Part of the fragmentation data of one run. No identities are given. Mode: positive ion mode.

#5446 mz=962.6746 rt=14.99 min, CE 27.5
ms2 = [(102.128,23.4),(184.073,100.0),(185.076,10.5)]

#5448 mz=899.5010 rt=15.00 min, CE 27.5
ms2 = [(86.096,13.8),(146.981,16.3),(153.979,9.6),(184.074,13.4),(205.212,11.9),(298.993,100.0),(392.364,12.3),(399.334,10.8),(449.800,12.6),(473.194,13.5),(475.212,15.2),(480.120,11.7),(545.325,12.1)]

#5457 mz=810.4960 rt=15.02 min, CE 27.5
ms2 = [(86.096,5.5),(120.966,5.2),(164.008,7.7),(184.073,100.0),(185.077,33.3),(186.077,30.0),(187.081,5.3),(339.288,9.8),(625.518,5.3),(669.483,8.3)]

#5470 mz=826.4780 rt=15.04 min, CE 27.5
ms2 = [(86.096,11.7),(136.940,7.8),(146.982,5.0),(179.982,29.8),(184.073,100.0),(185.076,4.7),(367.194,6.7),(473.195,13.7),(643.467,5.3)]

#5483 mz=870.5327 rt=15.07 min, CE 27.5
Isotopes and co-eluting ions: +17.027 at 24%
ms2 = [(79.959,4.1),(86.096,69.2),(162.955,100.0),(170.940,4.1),(184.073,20.6),(437.729,4.1),(513.593,4.4),(811.464,8.2)]

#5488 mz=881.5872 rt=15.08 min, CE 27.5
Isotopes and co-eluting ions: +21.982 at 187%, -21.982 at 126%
ms2 = [(86.096,6.1),(184.073,100.0),(185.076,11.5),(283.017,6.8),(602.521,7.4),(603.526,6.2),(604.524,11.8)]

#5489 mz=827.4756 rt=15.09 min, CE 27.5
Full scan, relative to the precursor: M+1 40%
ms2 = [(86.096,35.1),(136.940,10.8),(146.982,64.7),(161.971,4.0),(179.982,60.5),(184.073,100.0),(185.076,6.6),(473.194,12.8),(474.200,10.9),(623.503,4.2),(645.483,65.4),(769.477,10.1),(784.440,4.2)]

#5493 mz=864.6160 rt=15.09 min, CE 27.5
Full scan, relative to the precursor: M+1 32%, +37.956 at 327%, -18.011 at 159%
ms2 = [(86.096,4.0),(184.073,100.0)]

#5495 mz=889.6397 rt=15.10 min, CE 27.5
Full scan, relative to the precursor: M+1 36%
ms2 = [(102.128,100.0),(184.073,17.4),(473.197,6.1),(647.503,28.9)]

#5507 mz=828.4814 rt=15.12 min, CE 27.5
ms2 = [(81.070,4.3),(86.096,42.1),(146.981,87.6),(184.073,12.3),(337.273,7.7),(489.236,4.1),(623.504,8.2),(645.484,100.0),(769.475,8.6)]

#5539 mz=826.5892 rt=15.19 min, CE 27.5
ms2 = [(86.096,4.2),(136.940,10.3),(161.972,6.4),(179.982,51.9),(184.073,100.0),(367.195,6.3),(473.197,14.1),(783.439,4.1)]

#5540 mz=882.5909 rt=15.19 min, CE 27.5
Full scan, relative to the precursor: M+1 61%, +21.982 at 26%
ms2 = [(86.096,4.3),(184.073,100.0)]

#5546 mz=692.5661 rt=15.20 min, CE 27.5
ms2 = [(184.073,100.0),(185.077,9.9),(186.078,8.4)]

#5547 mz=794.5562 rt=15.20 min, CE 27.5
ms2 = [(67.054,4.2),(86.096,11.9),(93.070,4.4),(162.955,18.5),(184.073,100.0),(185.077,13.9),(186.077,7.0),(195.003,10.5),(311.275,4.2),(385.273,5.9),(386.276,9.3),(387.280,4.8)]

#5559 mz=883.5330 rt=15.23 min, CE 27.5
ms2 = [(86.096,5.9),(184.073,100.0),(185.077,9.5),(283.018,8.7)]

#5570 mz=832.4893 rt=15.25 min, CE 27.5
ms2 = [(184.073,100.0)]

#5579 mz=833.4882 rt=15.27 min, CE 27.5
ms2 = [(184.073,100.0),(185.077,9.4)]

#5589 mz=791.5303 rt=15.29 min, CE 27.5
ms2 = [(86.096,4.1),(184.073,100.0),(185.077,10.5),(650.511,4.8)]

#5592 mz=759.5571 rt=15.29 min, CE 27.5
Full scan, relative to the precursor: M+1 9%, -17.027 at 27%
ms2 = [(164.008,4.0),(184.073,100.0),(185.077,23.8),(186.077,15.1),(619.469,5.5)]

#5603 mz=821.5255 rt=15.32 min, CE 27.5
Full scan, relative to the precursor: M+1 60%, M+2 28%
ms2 = [(86.096,32.5),(162.955,64.9),(184.073,100.0),(185.077,19.6),(186.078,10.0),(762.453,5.7)]

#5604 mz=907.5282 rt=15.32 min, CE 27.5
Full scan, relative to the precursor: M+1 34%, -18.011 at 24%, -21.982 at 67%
ms2 = [(184.073,32.5),(283.018,100.0),(647.496,11.7)]

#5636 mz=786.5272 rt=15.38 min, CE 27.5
ms2 = [(86.096,4.4),(184.073,100.0),(185.077,39.9),(186.077,36.4),(187.081,7.2),(601.519,10.2)]

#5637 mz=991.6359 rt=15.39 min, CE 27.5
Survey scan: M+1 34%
ms2 = [(86.096,35.6),(146.982,100.0),(599.500,18.3),(621.483,75.1),(622.484,4.6),(745.475,23.1),(804.542,12.5)]

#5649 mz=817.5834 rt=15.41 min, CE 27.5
ms2 = [(86.096,6.0),(184.073,100.0),(185.077,16.3),(186.078,9.9)]

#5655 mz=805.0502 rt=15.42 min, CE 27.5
ms2 = [(81.070,4.0),(86.096,33.6),(95.085,4.5),(146.982,100.0),(184.073,40.6),(599.501,13.6),(600.504,6.5),(621.484,42.9),(622.488,19.1),(745.478,6.1)]

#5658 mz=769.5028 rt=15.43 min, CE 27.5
ms2 = [(184.073,100.0),(185.077,10.7),(195.003,10.8)]

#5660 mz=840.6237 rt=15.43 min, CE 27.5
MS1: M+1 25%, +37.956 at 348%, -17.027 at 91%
ms2 = [(86.096,4.2),(184.073,100.0)]

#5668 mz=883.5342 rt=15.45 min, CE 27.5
ms2 = [(86.096,4.4),(184.073,100.0),(185.077,8.7),(283.018,11.7)]

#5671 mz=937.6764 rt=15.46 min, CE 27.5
ms2 = [(184.073,100.0)]

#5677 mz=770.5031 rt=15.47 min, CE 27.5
ms2 = [(184.073,100.0),(185.077,23.1),(186.077,7.7),(195.003,30.5)]

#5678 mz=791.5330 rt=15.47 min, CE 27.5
ms2 = [(86.096,5.8),(184.073,100.0),(185.076,11.0),(198.974,5.9)]

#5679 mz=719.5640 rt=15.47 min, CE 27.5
ms2 = [(184.073,100.0),(185.076,4.5)]

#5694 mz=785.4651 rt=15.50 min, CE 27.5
ms2 = [(86.096,4.3),(184.073,100.0),(185.077,27.4),(186.077,16.3)]

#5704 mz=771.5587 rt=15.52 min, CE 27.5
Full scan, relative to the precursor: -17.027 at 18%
ms2 = [(86.096,4.6),(184.073,100.0),(185.077,30.2),(186.077,23.2),(195.003,75.2),(196.006,10.1),(197.007,8.9),(577.509,7.0)]

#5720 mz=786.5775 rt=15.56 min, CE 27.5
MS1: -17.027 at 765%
ms2 = [(86.096,5.2),(184.073,100.0),(185.077,36.0),(186.077,31.7),(187.081,5.6),(210.976,9.3),(601.517,5.6)]

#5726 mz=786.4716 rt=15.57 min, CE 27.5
ms2 = [(86.096,4.9),(184.073,100.0),(185.077,31.4),(186.077,29.5),(187.081,5.6),(210.976,7.2),(601.517,4.5)]

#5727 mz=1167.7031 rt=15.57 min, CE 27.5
ms2 = [(159.059,4.4),(184.074,4.3),(184.097,12.9),(197.080,14.8),(243.115,5.5),(261.126,100.0),(359.105,6.0)]

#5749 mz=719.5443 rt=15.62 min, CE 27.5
ms2 = [(184.073,100.0)]

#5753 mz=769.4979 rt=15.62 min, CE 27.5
ms2 = [(184.073,100.0),(185.077,10.9),(195.003,56.3),(575.502,4.9)]

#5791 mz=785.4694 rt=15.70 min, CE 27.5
ms2 = [(86.096,4.7),(184.073,100.0),(185.077,28.4),(186.077,16.5)]

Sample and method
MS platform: Thermo Q Exactive Orbitrap
Study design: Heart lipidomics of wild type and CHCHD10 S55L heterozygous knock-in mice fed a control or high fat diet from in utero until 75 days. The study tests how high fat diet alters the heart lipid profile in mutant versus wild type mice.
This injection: run type: pooled QC; method: positive mode; genotype: WT; treatment: Control Diet; chromatography: Reversed phase; Imtakt Cadenza CD-C18 (150 x 2.1mm, 3um)
Data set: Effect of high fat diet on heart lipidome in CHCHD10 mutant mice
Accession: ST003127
